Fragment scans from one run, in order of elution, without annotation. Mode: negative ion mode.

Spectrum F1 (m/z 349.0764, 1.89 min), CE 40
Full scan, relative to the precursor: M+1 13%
202.0788 999
203.0869 957
135.0313 515
267.0735 430
201.0722 298
61.9885 71
217.0231 36
306.8522 34
80.9945 32
72.0112 31

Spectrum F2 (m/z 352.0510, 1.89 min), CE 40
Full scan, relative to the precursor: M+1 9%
202.0788 999
203.0871 920
201.0717 366
135.0314 320
267.0741 287
61.9885 123
352.0518 61
201.0259 55
128.1044 39
50.0683 34

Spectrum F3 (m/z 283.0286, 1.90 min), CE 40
203.0870 999
202.0788 975
201.0253 353
59.0139 322
201.0714 313
141.0046 57
126.8526 35
169.2163 33
195.2092 33

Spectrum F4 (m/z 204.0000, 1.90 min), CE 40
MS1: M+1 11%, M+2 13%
202.0788 999
61.9884 952
201.0717 250
59.0140 130
201.0252 64
60.0173 56
59.9331 28

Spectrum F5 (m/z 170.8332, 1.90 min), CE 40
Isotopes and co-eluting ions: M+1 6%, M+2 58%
170.8332 999
66.0099 182
81.6268 82

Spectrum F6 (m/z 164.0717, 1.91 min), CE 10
164.0716 999
147.0455 319
72.0092 67
156.0930 31

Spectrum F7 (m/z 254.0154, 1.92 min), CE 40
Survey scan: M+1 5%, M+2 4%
203.0872 999
202.0788 898
201.0718 321
180.0670 142
201.0268 45
173.9873 32

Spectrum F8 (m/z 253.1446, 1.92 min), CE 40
202.0788 999
203.0873 869
201.0714 335
209.1550 178
201.0241 39
167.9813 29

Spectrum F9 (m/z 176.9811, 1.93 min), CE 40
103.9517 999
169.0769 956
120.2963 898

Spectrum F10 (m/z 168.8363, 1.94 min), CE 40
168.8363 999
126.9886 174
80.0574 148

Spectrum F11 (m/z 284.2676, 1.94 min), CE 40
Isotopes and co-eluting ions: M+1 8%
203.0869 999
202.0788 997
201.0717 281
284.2681 218
59.0140 53
202.0266 52
201.0255 30
106.9698 23
55.9726 23
126.9226 22
281.8200 22

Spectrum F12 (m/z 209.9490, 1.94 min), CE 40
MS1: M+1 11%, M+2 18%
203.0869 999
202.0788 939
201.0712 365
61.9884 335
209.9492 110
201.0260 66
84.9911 43
103.9318 27

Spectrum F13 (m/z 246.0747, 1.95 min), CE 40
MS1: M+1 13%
164.0719 999
202.0788 878
203.0871 755
147.0452 416
201.0716 298
72.0093 132
201.0254 33
91.0556 26
61.9882 24
153.9395 22
59.0137 22

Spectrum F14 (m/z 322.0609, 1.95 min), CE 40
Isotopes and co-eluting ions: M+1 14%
202.0788 999
203.0870 939
164.0718 461
201.0714 364
322.0605 352
147.0451 226
72.0093 101
141.9826 47
201.0249 42
187.9870 35
59.0138 33
61.9886 30
178.9457 24
312.7184 23

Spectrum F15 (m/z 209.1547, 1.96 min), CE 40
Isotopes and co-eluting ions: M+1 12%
202.0788 999
203.0871 919
201.0714 302
209.1549 271
61.9885 62
201.0275 32
142.9996 27
201.0925 26
202.0415 25
167.0269 24
59.0227 23

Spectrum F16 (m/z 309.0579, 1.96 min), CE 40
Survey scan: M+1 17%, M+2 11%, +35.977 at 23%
202.0788 999
203.0870 843
61.9884 481
201.0714 251
148.0486 30
165.0744 29
201.0244 28
96.9604 27
247.1862 25
179.1073 25

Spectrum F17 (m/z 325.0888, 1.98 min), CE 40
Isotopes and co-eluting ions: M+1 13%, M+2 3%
202.0788 999
203.0874 907
61.9884 435
201.0715 314
201.0253 39
257.7455 25

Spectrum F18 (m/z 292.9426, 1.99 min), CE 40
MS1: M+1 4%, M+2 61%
202.0788 999
203.0870 937
201.0718 247
221.1551 165
236.1061 107
220.1476 84
119.9061 76
96.9606 75
165.9115 68
292.9437 65
274.9767 50
128.8718 43
201.0254 38
256.9672 36
121.9225 29
210.9628 25

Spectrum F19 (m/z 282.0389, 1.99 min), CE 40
202.0788 999
203.0872 951
201.0717 297
282.0388 117
147.9664 73
201.0260 54
197.2002 23

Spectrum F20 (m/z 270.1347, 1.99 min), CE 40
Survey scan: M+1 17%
202.0788 999
203.0866 951
201.0716 261
270.1359 53
202.1027 49
138.0693 34
103.9658 26
55.9484 25
139.0768 24

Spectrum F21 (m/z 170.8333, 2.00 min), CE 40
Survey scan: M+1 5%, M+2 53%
170.8334 999
66.0099 217
145.0273 124

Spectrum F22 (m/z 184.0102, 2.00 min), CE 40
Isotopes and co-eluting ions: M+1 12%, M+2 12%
184.0114 999
51.4826 760
131.8983 754
55.2551 679

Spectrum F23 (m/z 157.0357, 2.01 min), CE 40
59.0139 999
157.0392 193
112.9227 189
114.9345 108
123.1531 52

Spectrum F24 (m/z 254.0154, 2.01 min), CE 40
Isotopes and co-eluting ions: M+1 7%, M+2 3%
202.0788 999
203.0868 921
201.0718 286
180.0666 90
201.0255 55
202.1029 53
167.0716 47
190.2390 23
89.9313 22

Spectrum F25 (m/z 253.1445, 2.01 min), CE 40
202.0788 999
203.0873 902
201.0720 276
209.1547 149
201.0269 61
202.9797 29

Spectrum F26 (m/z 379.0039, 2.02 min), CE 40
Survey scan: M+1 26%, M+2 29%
202.0788 999
203.0871 917
201.0713 341
336.9948 196
294.9835 132
194.9823 100
252.9733 78
201.0265 59
276.9724 49
219.0824 37
342.9402 27
118.0581 26

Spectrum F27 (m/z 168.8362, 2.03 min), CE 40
168.8361 999
126.9889 121

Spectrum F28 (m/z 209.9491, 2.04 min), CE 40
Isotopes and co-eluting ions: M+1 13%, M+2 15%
202.0788 999
203.0870 869
61.9884 825
201.0718 291
209.9491 279
201.0259 58
84.9911 58
121.8975 40
81.9536 30
204.1958 29
179.9359 28
202.0585 20

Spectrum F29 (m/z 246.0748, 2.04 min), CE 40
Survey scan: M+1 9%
202.0788 999
203.0867 898
164.0719 368
201.0717 337
61.9886 121
147.0454 118
201.0267 45
59.0141 34
230.2334 28
72.0096 26
111.0752 26

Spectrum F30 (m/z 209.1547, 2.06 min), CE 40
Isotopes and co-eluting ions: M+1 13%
203.0869 999
202.0788 971
201.0714 325
209.1548 313
201.0245 62
202.1027 47
142.9991 47
79.9572 43
58.0269 27
202.0276 26

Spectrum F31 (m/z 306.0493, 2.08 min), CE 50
202.0788 999
203.0870 908
201.0713 321
164.0721 83
201.0272 55
147.0459 41
59.0140 36
116.9490 32
73.0281 24

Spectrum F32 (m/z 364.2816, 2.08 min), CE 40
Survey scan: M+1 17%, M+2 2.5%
130.0875 999
203.0870 96
202.0788 94
201.0710 33

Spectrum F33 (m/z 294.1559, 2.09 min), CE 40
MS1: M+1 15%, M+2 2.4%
202.0788 999
203.0866 971
201.0714 359
130.0872 261
131.0907 73
222.1581 59
237.1095 45
59.0143 43
201.0268 42
221.1517 39
76.9441 31
269.0442 30
222.0185 29
291.2169 29
94.9684 28
263.2423 25
202.0551 22

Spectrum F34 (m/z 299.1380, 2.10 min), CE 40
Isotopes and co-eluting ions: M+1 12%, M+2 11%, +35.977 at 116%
130.0874 999
202.0788 549
203.0869 490
201.0714 162
299.1382 23
201.0278 21
165.1889 14
239.2996 14

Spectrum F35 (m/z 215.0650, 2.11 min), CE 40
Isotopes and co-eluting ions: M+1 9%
61.9884 999
202.0788 463
203.0869 453
201.0712 142
59.0141 33
73.0296 26
215.0660 22
130.0870 20
201.0262 17

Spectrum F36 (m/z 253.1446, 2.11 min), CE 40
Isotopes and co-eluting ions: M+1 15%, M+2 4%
203.0869 999
202.0788 997
209.1549 607
201.0719 340
201.0258 77
253.1435 37
180.9007 31
58.9277 30
111.1093 29
78.8882 29

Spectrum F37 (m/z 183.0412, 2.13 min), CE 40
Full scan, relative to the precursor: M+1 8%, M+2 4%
140.0356 999
183.0432 984
124.0269 427

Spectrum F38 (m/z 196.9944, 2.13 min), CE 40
178.9839 999
154.9474 260
196.9942 257
76.9702 105

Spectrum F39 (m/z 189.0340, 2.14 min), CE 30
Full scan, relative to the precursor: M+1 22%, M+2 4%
59.0140 999
131.9727 526
87.0807 509
101.0108 446

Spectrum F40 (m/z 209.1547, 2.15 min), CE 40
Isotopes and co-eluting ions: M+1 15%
202.0788 999
203.0869 877
209.1547 370
201.0721 259
142.9988 38
101.0610 30
80.9656 29
201.0271 29

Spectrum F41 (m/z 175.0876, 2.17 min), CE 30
175.0882 999
59.0140 274
156.9438 266
115.0039 151

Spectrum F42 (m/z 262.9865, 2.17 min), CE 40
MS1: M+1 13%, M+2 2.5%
202.0788 999
203.0870 843
100.9337 428
201.0713 315
201.0270 76
116.9288 46
262.9882 35
78.8786 31
226.9626 29
68.9393 25

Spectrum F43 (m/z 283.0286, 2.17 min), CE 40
202.0788 999
203.0868 875
201.0253 485
59.0138 448
201.0710 327
141.0042 118
202.1027 66
157.0358 55
130.0876 50
98.9941 41
202.9776 34
202.0572 21

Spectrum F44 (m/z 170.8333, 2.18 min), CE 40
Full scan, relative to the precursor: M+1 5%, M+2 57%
170.8333 999
129.0052 38

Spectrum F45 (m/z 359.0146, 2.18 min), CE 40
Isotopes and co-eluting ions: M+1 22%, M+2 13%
202.0788 999
203.0867 899
217.0031 519
59.0139 462
201.0715 232
201.0257 187
174.9922 145
245.0662 78
226.1589 34

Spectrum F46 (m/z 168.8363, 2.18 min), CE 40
168.8362 999
94.9108 57
93.0173 54
57.0741 54
89.1219 51

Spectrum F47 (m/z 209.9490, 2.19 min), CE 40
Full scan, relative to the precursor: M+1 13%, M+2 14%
61.9884 999
202.0788 716
203.0871 666
209.9492 387
201.0707 216
201.0264 62
202.0556 49
84.9908 40
54.8924 25

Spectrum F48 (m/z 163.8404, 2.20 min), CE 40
163.8403 999
147.0452 305
72.0092 193
61.9885 57
106.8462 34
86.8843 32

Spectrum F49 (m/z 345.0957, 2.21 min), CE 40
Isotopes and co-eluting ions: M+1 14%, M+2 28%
203.0870 999
202.0788 975
201.0713 348
59.0139 215
201.0253 148
203.0250 114
202.0280 62
144.9773 33

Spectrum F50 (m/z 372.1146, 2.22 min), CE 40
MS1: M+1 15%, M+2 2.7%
203.0868 999
202.0788 942
201.0714 336
61.9885 78
201.0266 66
207.1750 30
224.1267 29
107.8906 27
229.7437 27
209.1282 26

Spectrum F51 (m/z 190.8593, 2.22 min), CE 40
144.8665 999
61.9886 97
190.8599 52
147.0333 27

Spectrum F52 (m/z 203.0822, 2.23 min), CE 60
59.0138 999
201.0713 107
116.0503 49
60.0173 36
61.0184 26
161.0125 24
74.0250 22
159.0340 21
201.0240 19
142.0660 15
104.9294 11

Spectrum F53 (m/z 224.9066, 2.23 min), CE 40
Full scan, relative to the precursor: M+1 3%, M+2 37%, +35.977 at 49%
202.0788 999
203.0870 883
125.8747 855
201.0719 391

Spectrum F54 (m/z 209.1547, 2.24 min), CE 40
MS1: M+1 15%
202.0788 999
203.0872 817
201.0716 328
209.1548 309
61.9883 178
201.0258 51
80.9652 47
142.9987 38
202.9758 29
201.8902 27
54.0480 26

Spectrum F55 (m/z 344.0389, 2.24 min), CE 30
202.0788 999
203.0868 940
201.0718 349
201.0249 206
202.0280 200
59.0141 115
67.9702 35
262.2389 31
219.9679 29
324.0048 28

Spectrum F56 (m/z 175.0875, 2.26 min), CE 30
175.0881 999
59.0139 775
156.9447 742
115.0036 391

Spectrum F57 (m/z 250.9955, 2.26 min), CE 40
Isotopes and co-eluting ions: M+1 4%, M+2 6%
166.0181 999
202.0788 390
203.0869 386
61.9883 122
79.9574 120
201.0714 115
106.9808 70
84.9909 51
80.9653 37
201.0246 20
124.0070 19
100.0406 17
102.0565 14
52.0099 11

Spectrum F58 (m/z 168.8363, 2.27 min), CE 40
168.8365 999
94.9107 123
81.9533 114
80.0725 72

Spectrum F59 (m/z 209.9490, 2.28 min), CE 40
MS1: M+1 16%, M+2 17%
202.0788 999
203.0867 929
61.9884 727
201.0713 320
209.9495 269
84.9907 72
201.0263 54
147.8126 30
202.0587 25

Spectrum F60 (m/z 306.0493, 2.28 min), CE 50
202.0788 999
203.0869 889
201.0715 310
232.1742 32
67.9397 31
71.0617 28

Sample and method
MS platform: Thermo Orbitrap Exploris 120
Run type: pooled QC
Sample: chromatography: HILIC; Premier ZHILIC column (2.1 × 100 mm, 1.7 μm); material: Colon
Data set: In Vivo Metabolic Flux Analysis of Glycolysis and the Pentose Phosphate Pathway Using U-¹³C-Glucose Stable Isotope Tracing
